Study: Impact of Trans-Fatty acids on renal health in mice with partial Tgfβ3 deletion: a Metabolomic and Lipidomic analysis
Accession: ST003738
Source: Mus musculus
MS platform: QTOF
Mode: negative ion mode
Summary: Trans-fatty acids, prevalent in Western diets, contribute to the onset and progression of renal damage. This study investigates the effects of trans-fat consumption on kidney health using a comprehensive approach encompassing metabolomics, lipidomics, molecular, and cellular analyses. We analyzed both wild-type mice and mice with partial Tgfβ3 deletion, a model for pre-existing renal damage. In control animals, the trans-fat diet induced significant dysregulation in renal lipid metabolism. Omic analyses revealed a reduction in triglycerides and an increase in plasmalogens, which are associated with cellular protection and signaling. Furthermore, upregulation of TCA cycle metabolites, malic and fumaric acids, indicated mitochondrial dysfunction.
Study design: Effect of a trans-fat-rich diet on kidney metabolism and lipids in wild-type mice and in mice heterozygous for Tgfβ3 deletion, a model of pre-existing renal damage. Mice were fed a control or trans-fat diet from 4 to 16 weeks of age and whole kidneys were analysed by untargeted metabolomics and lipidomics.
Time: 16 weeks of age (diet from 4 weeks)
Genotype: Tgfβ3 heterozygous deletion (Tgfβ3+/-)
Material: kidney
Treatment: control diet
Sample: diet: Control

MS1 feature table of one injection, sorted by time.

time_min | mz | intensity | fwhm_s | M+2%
15.32 | 281.007 | 3.1e3 | 8 | -
15.32 | 920.520 | 1.1e3 | 7 | -
15.32 | 740.085 | 9.3e2 | 31 | -
15.34 | 857.601 | 1.1e3 | 17 | -
15.34 | 329.029 | 1.0e3 | 22 | -
15.34 | 304.913 | 9.9e2 | 26 | -
15.35 | 814.586 | 3.4e3 | 30 | -
15.35 | 856.513 | 2.8e3 | 18 | -
15.35 | 955.547 | 2.3e3 | 15 | -
15.35 | 1027.049 | 1.1e3 | 10 | -
15.35 | 137.899 | 9.4e2 | 61 | -
15.37 | 1150.744 | 1.1e3 | 11 | -
15.37 | 987.484 | 1.0e3 | 15 | -
15.39 | 893.452 | 1.2e3 | 20 | -
15.39 | 752.547 | 9.8e2 | 19 | -
15.39 | 142.993 | 9.8e2 | 11 | -
15.40 | 866.590 | 9.3e2 | 17 | -
15.42 | 884.503 | 1.3e3 | 20 | -
15.42 | 797.533 | 1.3e3 | 55 | -
15.42 | 934.457 | 1.2e3 | 26 | -
15.42 | 962.463 | 1.1e3 | 14 | -
15.42 | 809.514 | 1.1e3 | 16 | -
15.42 | 376.928 | 1.1e3 | 107 | -
15.42 | 128.933 | 1.0e3 | 85 | -
15.42 | 1023.527 | 9.7e2 | 11 | -
15.44 | 926.512 | 3.1e3 | 19 | -
15.44 | 935.461 | 3.1e3 | 15 | -
15.44 | 1030.704 | 2.4e3 | 9 | -
15.44 | 674.513 | 2.1e3 | 13 | -
15.44 | 894.470 | 1.8e3 | 19 | -
15.44 | 794.550 | 1.4e3 | 43 | -
15.44 | 998.556 | 1.1e3 | 7 | -
15.44 | 988.490 | 1.0e3 | 20 | -
15.45 | 1004.453 | 1.7e3 | 11 | 49
15.45 | 920.495 | 1.3e3 | 9 | -
15.47 | 1023.440 | 1.8e3 | 21 | -
15.47 | 735.540 | 1.7e3 | 28 | -
15.47 | 865.597 | 1.6e3 | 22 | -
15.47 | 726.534 | 1.3e3 | 15 | -
15.47 | 994.496 | 1.2e3 | 12 | -
15.49 | 930.581 | 2.0e3 | 37 | 30
15.49 | 927.512 | 1.9e3 | 17 | -
15.49 | 924.513 | 1.4e3 | 9 | -
15.49 | 968.489 | 1.4e3 | 22 | -
15.49 | 978.451 | 1.2e3 | 40 | -
15.49 | 895.477 | 1.1e3 | 35 | -
15.49 | 1003.449 | 1.1e3 | 12 | -
15.49 | 921.486 | 1.1e3 | 21 | -
15.50 | 941.475 | 1.3e3 | 18 | -
15.50 | 890.467 | 9.8e2 | 19 | -
15.50 | 202.930 | 9.7e2 | 67 | -
15.52 | 761.529 | 2.8e3 | 23 | -
15.52 | 902.599 | 1.9e3 | 16 | -
15.52 | 297.047 | 1.7e3 | 193 | -
15.52 | 1015.555 | 1.0e3 | 24 | -
15.54 | 878.512 | 1.8e3 | 20 | -
15.54 | 887.464 | 1.7e3 | 21 | -
15.55 | 1038.487 | 1.0e3 | 32 | -
15.57 | 888.468 | 2.0e3 | 12 | -
15.57 | 313.078 | 1.6e3 | 203 | -
15.57 | 1026.455 | 1.2e3 | 28 | -
15.59 | 866.465 | 2.3e3 | 20 | -
15.59 | 880.520 | 1.7e3 | 19 | -
15.59 | 925.510 | 1.6e3 | 16 | -
15.59 | 965.486 | 1.5e3 | 17 | -
15.59 | 874.516 | 1.1e3 | 12 | 109
15.59 | 1029.399 | 1.0e3 | 17 | -
15.60 | 953.473 | 3.2e3 | 18 | -
15.60 | 970.500 | 2.9e3 | 28 | -
15.60 | 916.468 | 2.3e3 | 19 | -
15.60 | 915.534 | 2.1e3 | 13 | -
15.60 | 898.490 | 2.1e3 | 19 | -
15.60 | 909.455 | 1.8e3 | 35 | -
15.60 | 1047.437 | 1.5e3 | 30 | -
15.60 | 1049.447 | 1.3e3 | 28 | -
15.60 | 876.519 | 1.2e3 | 7 | -
15.60 | 746.383 | 1.1e3 | 17 | -
15.62 | 928.513 | 2.8e3 | 16 | 52
15.62 | 864.511 | 2.1e3 | 24 | -
15.62 | 943.487 | 2.0e3 | 19 | -
15.62 | 902.439 | 1.9e3 | 13 | 54
15.62 | 299.027 | 1.6e3 | 145 | -
15.62 | 851.514 | 1.4e3 | 15 | -
15.62 | 824.497 | 1.2e3 | 24 | -
15.62 | 373.045 | 1.2e3 | 149 | -
15.62 | 901.434 | 1.1e3 | 11 | -
15.62 | 283.264 | 1.0e3 | 38 | -
15.64 | 492.970 | 1.1e3 | 39 | -
15.64 | 1170.770 | 9.4e2 | 15 | -
15.65 | 1048.442 | 2.5e3 | 26 | -
15.65 | 1025.452 | 1.9e3 | 20 | -
15.65 | 269.131 | 1.5e3 | 578 | -
15.65 | 1032.474 | 1.1e3 | 28 | -
15.65 | 881.521 | 1.1e3 | 17 | -
15.65 | 886.488 | 9.6e2 | 14 | -
15.67 | 473.283 | 2.1e3 | 137 | -
15.67 | 1093.440 | 1.1e3 | 25 | -
15.69 | 964.484 | 2.3e3 | 22 | -
15.69 | 988.693 | 2.0e3 | 14 | -
15.69 | 225.006 | 1.6e3 | 97 | -
